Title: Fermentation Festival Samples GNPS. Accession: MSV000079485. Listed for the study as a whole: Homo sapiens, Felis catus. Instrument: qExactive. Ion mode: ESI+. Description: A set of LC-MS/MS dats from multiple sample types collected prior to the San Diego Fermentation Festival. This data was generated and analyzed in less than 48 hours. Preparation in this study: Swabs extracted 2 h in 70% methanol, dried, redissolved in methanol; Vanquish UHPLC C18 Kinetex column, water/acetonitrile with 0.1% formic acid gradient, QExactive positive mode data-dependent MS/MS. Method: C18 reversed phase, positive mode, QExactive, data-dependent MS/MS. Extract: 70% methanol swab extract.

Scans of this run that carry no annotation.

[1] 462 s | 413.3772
105.070[16], 107.086[18], 109.101[25], 119.086[17], 121.101[19], 123.117[18], 133.101[27], 135.117[17], 145.101[27], 147.117[30], 149.132[16], 159.117[80], 161.132[40], 173.132[37], 175.148[17], 187.148[17], 199.148[21], 201.164[16], 213.164[24], 255.210[26], 395.367[100], 413.379[40]

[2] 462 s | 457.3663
107.086[66], 109.101[100], 119.086[39], 121.101[71], 123.117[70], 133.101[56], 135.117[49], 137.133[36], 147.116[37], 149.132[40], 159.116[35], 161.132[44], 175.148[38], 177.164[32], 189.164[32], 217.194[35], 311.273[49], 397.345[41], 405.351[53], 423.361[79], 439.357[69], 457.369[67]

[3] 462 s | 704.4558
125.000[1], 179.034[5], 184.073[21], 185.077[2], 207.029[5], 223.023[4], 225.039[21], 250.006[1], 251.018[8], 269.029[8], 279.014[1], 295.008[1], 297.024[100], 315.034[23], 371.097[1], 447.345[2], 524.466[1]

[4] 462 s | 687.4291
179.034[8], 207.029[8], 223.023[5], 225.039[36], 251.019[12], 269.029[12], 279.013[2], 297.024[100], 315.034[18], 447.346[2]

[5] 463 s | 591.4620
105.070[1], 107.086[1], 109.102[1], 121.101[1], 123.080[1], 123.117[1], 127.149[1], 135.080[1], 135.116[1], 145.101[1], 151.074[1], 257.731[1], 267.208[1], 295.226[1], 317.208[6], 335.185[2], 335.219[33], 406.213[1], 411.362[24], 573.444[3], 591.463[100]

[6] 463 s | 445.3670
105.070[17], 107.086[26], 109.101[36], 111.117[19], 115.075[100], 121.101[18], 123.117[23], 133.101[19], 135.117[26], 137.133[15], 145.101[25], 147.117[24], 149.133[20], 159.117[20], 171.116[9], 173.096[9], 175.112[17], 241.194[9], 381.351[24], 391.335[10], 409.347[27], 427.353[30]

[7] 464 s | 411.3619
107.086[11], 109.101[16], 121.101[11], 123.117[12], 133.101[10], 135.117[13], 145.101[12], 147.117[11], 149.132[8], 157.101[21], 159.117[16], 161.132[10], 171.117[11], 175.112[9], 185.133[10], 199.148[8], 211.148[13], 213.163[9], 253.195[13], 324.281[19], 393.351[51], 411.364[100]

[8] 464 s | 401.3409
107.086[15], 109.101[20], 111.117[10], 119.086[8], 121.101[26], 123.117[9], 133.101[10], 135.117[80], 137.133[6], 149.132[21], 161.096[7], 161.132[5], 163.148[31], 175.148[5], 177.164[23], 189.164[5], 191.179[9], 243.174[11], 273.257[12], 275.273[100], 383.329[11], 401.341[62]

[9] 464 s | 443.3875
107.086[35], 109.101[100], 111.117[64], 119.086[35], 121.101[49], 123.117[81], 133.101[53], 135.117[49], 137.132[26], 145.101[27], 147.117[38], 149.132[35], 159.117[30], 161.132[37], 173.132[29], 175.148[23], 255.210[73], 283.242[55], 407.366[37], 425.334[24], 425.386[69], 443.389[55]

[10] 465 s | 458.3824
107.086[1], 109.101[17], 111.117[8], 113.060[5], 115.075[8], 121.102[1], 123.117[10], 125.060[100], 125.133[3], 137.132[6], 143.070[68], 151.149[1], 263.271[1], 281.283[4], 440.357[2], 440.411[2], 447.347[3]

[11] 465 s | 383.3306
105.070[12], 107.086[21], 109.101[38], 111.117[6], 119.086[23], 121.101[13], 123.117[6], 133.101[12], 135.116[16], 137.132[6], 145.101[6], 147.117[16], 149.132[6], 159.116[12], 161.096[16], 161.132[12], 173.132[10], 225.163[15], 243.174[25], 257.192[7], 365.320[17], 383.330[100]

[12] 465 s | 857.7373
109.101[2], 121.101[1], 125.000[1], 157.101[1], 159.117[1], 175.112[3], 184.073[30], 185.077[3], 253.195[1], 271.205[1], 393.351[5], 411.362[10], 429.372[100]

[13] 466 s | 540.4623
103.054[2], 108.081[4], 109.065[3], 110.060[2], 110.097[10], 111.080[5], 111.117[3], 120.081[9], 121.065[11], 126.091[24], 128.107[2], 138.091[100], 139.075[19], 156.102[79], 174.112[29], 366.374[2], 378.375[3], 384.385[3], 486.431[3], 504.440[6], 522.451[54], 540.464[33]

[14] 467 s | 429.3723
107.086[2], 109.101[6], 111.117[3], 123.117[3], 133.101[3], 135.117[4], 145.101[3], 147.117[3], 157.101[5], 159.117[7], 163.112[3], 163.148[2], 173.133[2], 175.112[9], 177.126[2], 213.164[3], 239.179[2], 253.194[4], 271.205[3], 393.351[13], 411.361[24], 429.372[100]

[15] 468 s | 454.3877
137.096[2], 154.122[6], 155.106[10], 180.138[3], 196.133[13], 210.149[2], 264.268[4], 265.252[2], 282.279[2], 406.367[16], 418.367[10], 436.378[100], 454.393[2]

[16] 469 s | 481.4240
107.086[37], 109.101[100], 111.117[44], 119.086[40], 121.101[42], 123.081[22], 123.117[44], 125.096[26], 133.101[60], 135.117[28], 137.096[27], 137.132[23], 147.117[45], 149.133[34], 151.112[26], 161.132[42], 163.148[23], 175.148[22], 179.106[19], 245.226[26], 445.403[21], 463.415[28]

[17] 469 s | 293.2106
105.070[3], 109.065[2], 109.101[4], 119.086[3], 121.101[3], 131.086[3], 133.101[4], 135.117[3], 137.096[4], 141.091[3], 149.096[6], 151.112[100], 159.117[5], 161.096[3], 163.112[6], 165.127[5], 177.127[11], 179.143[3], 191.143[2], 223.132[5], 275.201[7], 293.210[15]

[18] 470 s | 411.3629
105.070[7], 107.086[8], 109.101[23], 119.085[6], 121.101[11], 123.117[10], 133.101[10], 135.117[12], 137.132[12], 145.101[5], 147.116[14], 149.132[10], 157.101[7], 159.116[6], 161.132[9], 163.148[9], 175.148[6], 189.163[8], 191.179[20], 203.179[12], 393.352[15], 411.364[100]

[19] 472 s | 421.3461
107.086[4], 109.101[7], 119.086[6], 121.101[9], 123.117[3], 133.101[5], 135.117[3], 147.117[4], 159.117[7], 161.132[3], 173.132[27], 175.148[12], 177.163[4], 189.164[4], 191.179[10], 199.148[6], 203.179[4], 217.158[100], 217.194[5], 231.174[3], 403.336[4], 421.347[8]

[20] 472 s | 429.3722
107.086[9], 109.101[15], 111.117[8], 121.101[8], 123.117[8], 133.101[7], 135.117[10], 145.101[9], 147.117[12], 149.132[8], 157.101[13], 159.117[13], 161.132[8], 173.132[8], 175.112[13], 229.159[7], 253.195[12], 271.205[7], 383.369[7], 393.351[34], 411.362[44], 429.372[100]

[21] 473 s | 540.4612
108.081[3], 109.065[2], 110.097[13], 111.081[6], 111.117[2], 115.075[2], 117.091[4], 120.081[8], 121.065[11], 126.091[23], 138.091[100], 139.075[20], 144.102[2], 156.102[80], 174.112[28], 384.383[2], 447.346[2], 474.428[2], 486.431[2], 504.442[6], 522.451[56], 540.463[34]

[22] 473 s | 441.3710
107.086[43], 109.101[80], 119.086[26], 121.101[45], 123.117[42], 133.101[37], 135.117[40], 137.133[30], 147.116[32], 149.132[30], 161.132[33], 163.148[27], 177.164[26], 189.164[31], 191.179[32], 203.179[86], 205.159[44], 217.195[53], 221.190[37], 231.210[32], 245.226[30], 423.362[100]

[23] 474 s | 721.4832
109.102[1], 125.096[3], 128.107[1], 153.091[1], 171.102[1], 184.072[1], 189.112[4], 193.084[1], 211.094[24], 227.127[12], 249.110[3], 310.245[1], 437.213[22], 477.352[1], 511.399[4], 533.380[43], 721.485[100]

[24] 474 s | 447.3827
105.070[18], 107.086[17], 109.101[22], 111.117[15], 123.117[15], 135.116[14], 145.101[26], 147.117[26], 149.133[16], 157.101[31], 159.117[37], 161.132[19], 163.111[18], 171.117[18], 173.132[17], 175.112[16], 199.148[15], 211.148[14], 225.164[16], 295.242[15], 393.351[100], 411.361[35]

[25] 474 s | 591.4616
107.050[1], 109.101[1], 121.101[1], 123.117[1], 135.117[1], 153.091[1], 171.139[1], 178.183[1], 195.099[35], 209.115[1], 221.114[3], 235.130[5], 307.154[1], 307.189[4], 317.208[3], 321.240[1], 335.219[69], 411.361[16], 524.792[1], 573.445[2], 585.504[1], 591.462[100]

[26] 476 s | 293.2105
107.086[14], 109.101[11], 119.086[15], 121.101[11], 123.080[11], 133.101[13], 135.117[10], 137.096[9], 145.101[12], 147.080[9], 149.096[33], 151.112[100], 159.117[12], 163.112[49], 165.127[12], 177.127[19], 187.111[12], 205.122[14], 223.133[47], 257.189[10], 275.200[36], 293.211[48]

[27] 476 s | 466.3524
105.034[14], 149.060[94], 163.075[10], 269.247[9], 283.263[100]

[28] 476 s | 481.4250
105.070[22], 107.086[32], 109.101[100], 111.081[21], 111.117[37], 119.086[43], 121.101[39], 123.117[55], 133.101[66], 135.117[27], 137.096[25], 137.132[22], 147.117[45], 149.133[27], 151.112[28], 161.132[35], 163.148[35], 175.148[20], 179.107[22], 189.164[20], 245.226[19], 445.403[21]

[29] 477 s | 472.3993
109.101[14], 111.117[8], 113.060[3], 115.076[9], 123.117[9], 125.060[100], 125.133[4], 127.075[1], 131.070[1], 137.132[5], 143.070[63], 151.148[1], 165.163[1], 277.288[2], 295.299[4], 419.352[1], 447.346[3], 448.351[1]

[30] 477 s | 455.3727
109.101[22], 111.117[8], 113.060[6], 115.076[11], 123.117[10], 125.060[100], 125.132[3], 137.132[4], 143.070[50], 396.369[5], 447.345[4]

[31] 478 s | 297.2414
107.086[14], 109.102[28], 111.081[7], 121.101[21], 123.081[3], 123.117[13], 125.096[7], 135.117[21], 137.132[7], 141.127[10], 147.117[7], 149.096[6], 149.133[11], 153.127[29], 163.148[3], 169.159[18], 183.138[100], 233.226[7], 243.211[5], 251.237[20], 261.220[12], 279.232[14]

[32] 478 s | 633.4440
209.078[1], 211.094[47], 221.116[1], 321.240[1], 349.161[1], 423.362[1], 445.344[16], 615.429[1], 633.446[100]

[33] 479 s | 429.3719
107.086[24], 109.101[41], 111.117[27], 121.101[24], 123.117[27], 133.101[27], 135.117[27], 145.101[27], 147.117[28], 157.101[30], 159.117[38], 171.116[23], 175.112[50], 185.132[24], 217.159[23], 229.158[28], 253.195[24], 271.205[27], 357.315[28], 393.351[50], 411.362[100], 429.372[38]

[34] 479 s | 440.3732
109.065[25], 109.101[16], 110.105[2], 111.081[14], 111.117[7], 121.065[76], 121.102[1], 123.117[10], 125.133[2], 133.101[2], 135.116[2], 137.132[6], 139.075[100], 165.164[1], 166.080[1], 196.789[1], 249.257[2], 267.267[2], 422.349[2]

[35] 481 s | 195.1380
101.060[66], 105.070[15], 107.086[67], 109.065[26], 113.060[27], 119.085[14], 121.065[15], 121.101[44], 123.081[17], 123.117[14], 131.086[23], 133.101[43], 135.081[13], 135.117[100], 149.060[15], 149.132[41], 151.112[69], 159.117[80], 167.070[48], 177.127[44], 177.163[28], 195.137[43]

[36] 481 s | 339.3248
107.086[55], 109.102[61], 111.081[33], 111.117[43], 121.101[97], 123.117[33], 125.096[33], 125.133[12], 129.091[9], 135.117[100], 137.132[12], 139.112[46], 149.132[75], 153.127[33], 163.148[55], 167.143[9], 177.164[28], 181.158[13], 191.179[29], 205.196[11], 303.304[31], 321.314[9]

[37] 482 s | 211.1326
101.060[65], 105.070[33], 107.086[7], 109.065[6], 113.060[89], 119.049[5], 119.086[20], 121.101[5], 125.060[11], 129.055[14], 131.085[6], 133.101[100], 142.078[8], 147.117[35], 149.060[4], 149.096[6], 151.112[20], 157.101[33], 165.127[18], 175.112[72], 193.122[45], 211.133[9]

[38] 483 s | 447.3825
109.101[16], 119.085[12], 123.117[17], 133.101[13], 135.117[12], 147.116[17], 157.101[31], 159.117[22], 161.132[13], 171.117[14], 173.132[14], 175.112[30], 185.132[16], 189.127[16], 199.147[12], 253.194[13], 273.257[11], 353.320[12], 393.351[100], 411.362[93], 429.372[44], 447.386[13]

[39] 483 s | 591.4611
107.086[2], 109.102[2], 125.096[2], 133.086[2], 135.080[3], 135.117[2], 175.112[1], 175.150[1], 185.151[1], 195.099[27], 205.121[2], 221.115[8], 235.130[3], 249.145[2], 307.154[3], 307.187[26], 317.208[2], 319.225[2], 335.218[52], 397.343[2], 411.360[15], 591.463[100]

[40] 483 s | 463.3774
107.086[6], 109.102[3], 111.117[11], 125.060[3], 137.059[10], 139.075[25], 149.095[4], 151.075[9], 165.054[12], 165.091[7], 167.070[9], 177.091[100], 179.070[11], 181.085[3], 193.085[7], 193.123[3], 203.106[6], 399.361[12], 403.357[14], 417.372[14], 427.356[9], 445.367[31]

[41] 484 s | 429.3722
109.101[33], 111.117[19], 121.101[23], 123.117[19], 133.101[16], 135.117[29], 145.101[21], 147.116[23], 149.133[21], 157.101[28], 159.117[32], 161.132[18], 173.132[17], 175.112[39], 185.132[15], 199.148[21], 217.158[16], 229.159[23], 253.194[16], 393.352[50], 411.361[89], 429.371[100]

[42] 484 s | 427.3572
107.086[28], 109.101[54], 111.117[16], 119.085[17], 121.065[18], 121.101[26], 123.117[27], 133.101[20], 135.117[38], 137.132[18], 145.101[25], 147.080[22], 147.117[18], 149.133[27], 159.117[18], 173.096[41], 173.132[15], 175.111[18], 189.163[17], 269.189[20], 409.345[76], 427.356[100]

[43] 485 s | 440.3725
109.065[23], 109.101[49], 110.105[5], 111.044[48], 111.081[15], 111.117[6], 119.086[4], 121.065[75], 121.101[16], 123.117[26], 125.096[6], 137.096[22], 137.132[6], 138.100[7], 139.075[100], 149.133[4], 155.107[8], 173.798[4], 422.351[6]

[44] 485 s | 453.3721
109.101[41], 121.101[14], 123.117[42], 135.117[13], 137.132[100], 149.132[16], 173.132[17], 175.148[19], 179.179[12], 187.148[17], 189.164[13], 191.179[10], 199.148[13], 201.163[22], 203.179[41], 213.163[28], 215.179[28], 241.195[18], 243.210[34], 255.210[21], 269.226[13], 393.351[56]

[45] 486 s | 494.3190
107.086[1], 109.102[1], 135.117[1], 147.116[1], 177.127[1], 253.042[43], 309.104[92], 327.114[2], 365.167[100], 383.178[1], 421.230[6], 447.348[1], 453.367[1], 476.415[2]

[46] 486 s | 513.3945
107.086[4], 109.101[7], 119.086[7], 121.101[6], 133.101[6], 135.117[6], 147.117[5], 149.132[4], 161.132[5], 163.148[7], 175.148[6], 177.163[4], 189.164[42], 191.179[46], 201.163[10], 203.179[100], 205.195[4], 217.195[6], 231.210[6], 263.200[6], 393.351[11], 453.372[4]

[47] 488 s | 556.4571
101.060[19], 107.086[7], 109.065[6], 109.101[8], 119.086[13], 121.065[5], 121.101[13], 123.117[5], 129.055[17], 135.117[5], 145.101[10], 149.096[20], 163.112[20], 167.106[51], 179.106[5], 181.122[9], 191.106[40], 197.117[6], 209.117[100], 227.128[8], 396.371[10], 447.348[4]

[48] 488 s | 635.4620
133.086[2], 135.117[1], 211.094[100], 617.453[94], 635.464[21]

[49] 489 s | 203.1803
105.070[8], 107.086[2], 109.101[10], 119.085[22], 121.093[1], 121.101[9], 133.101[20], 145.101[6], 147.117[23], 160.124[2], 161.132[20], 175.148[3], 203.179[100]

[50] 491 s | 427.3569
107.086[24], 109.101[38], 111.117[23], 121.101[22], 123.081[18], 123.117[22], 131.085[17], 133.101[17], 135.117[20], 145.101[28], 147.117[22], 151.075[33], 161.096[17], 173.096[63], 175.112[29], 185.133[16], 187.112[16], 191.106[15], 227.143[23], 269.190[20], 409.346[99], 427.355[100]

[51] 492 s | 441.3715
107.086[33], 109.101[68], 119.086[19], 121.101[66], 123.117[55], 133.101[36], 135.117[47], 137.132[46], 147.117[21], 149.132[32], 151.112[16], 161.132[29], 163.148[14], 175.148[28], 189.163[22], 203.180[15], 231.210[25], 245.226[36], 257.225[32], 271.242[31], 303.232[27], 441.373[100]

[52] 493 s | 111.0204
102.956[57], 106.015[100], 107.938[26]

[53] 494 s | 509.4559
105.070[23], 107.086[34], 109.101[100], 111.080[18], 111.117[50], 119.086[45], 121.102[39], 123.117[52], 125.096[19], 133.101[65], 135.117[33], 137.096[27], 137.132[30], 147.117[47], 149.132[22], 151.111[26], 161.132[35], 163.147[29], 165.127[28], 175.148[28], 189.163[18], 245.226[28]

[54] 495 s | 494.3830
105.034[32], 109.101[3], 123.117[2], 149.060[2], 163.075[97], 239.236[1], 253.042[2], 297.278[100], 309.105[5], 311.293[2], 365.167[4]

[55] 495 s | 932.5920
251.054[2], 277.035[4], 303.012[2], 305.028[5], 321.025[6], 323.039[8], 349.018[17], 367.030[13], 377.012[2], 395.024[100], 413.034[12], 764.565[2]

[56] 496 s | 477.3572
105.034[60], 109.102[5], 123.117[3], 137.132[1], 149.059[10], 163.075[100], 253.042[1], 297.278[79], 311.294[12]

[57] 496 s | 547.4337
133.086[1], 235.131[3], 263.162[6], 291.192[11], 319.224[76], 320.846[1], 547.433[100]

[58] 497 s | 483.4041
109.101[32], 111.081[6], 111.117[7], 113.060[5], 115.075[7], 121.101[6], 123.117[9], 125.060[100], 125.133[6], 137.132[5], 143.070[51], 144.089[4], 162.821[4], 365.959[5], 418.857[5]

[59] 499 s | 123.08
123.080[93], 123.092[100], 123.117[13]

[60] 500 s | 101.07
101.035[27], 101.071[100], 101.079[19], 101.108[17]

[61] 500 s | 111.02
102.956[100]

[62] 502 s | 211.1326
101.060[65], 105.034[8], 105.070[37], 107.085[5], 109.101[8], 113.060[95], 119.086[20], 123.080[5], 124.087[6], 129.055[17], 133.101[100], 137.096[5], 147.117[49], 149.060[28], 149.095[5], 151.112[20], 157.101[21], 165.128[19], 169.080[6], 175.112[56], 193.122[46], 211.132[20]

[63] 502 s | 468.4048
107.086[3], 109.065[26], 109.101[25], 111.081[11], 111.117[13], 121.065[86], 121.101[3], 123.117[7], 139.075[100], 222.743[3]
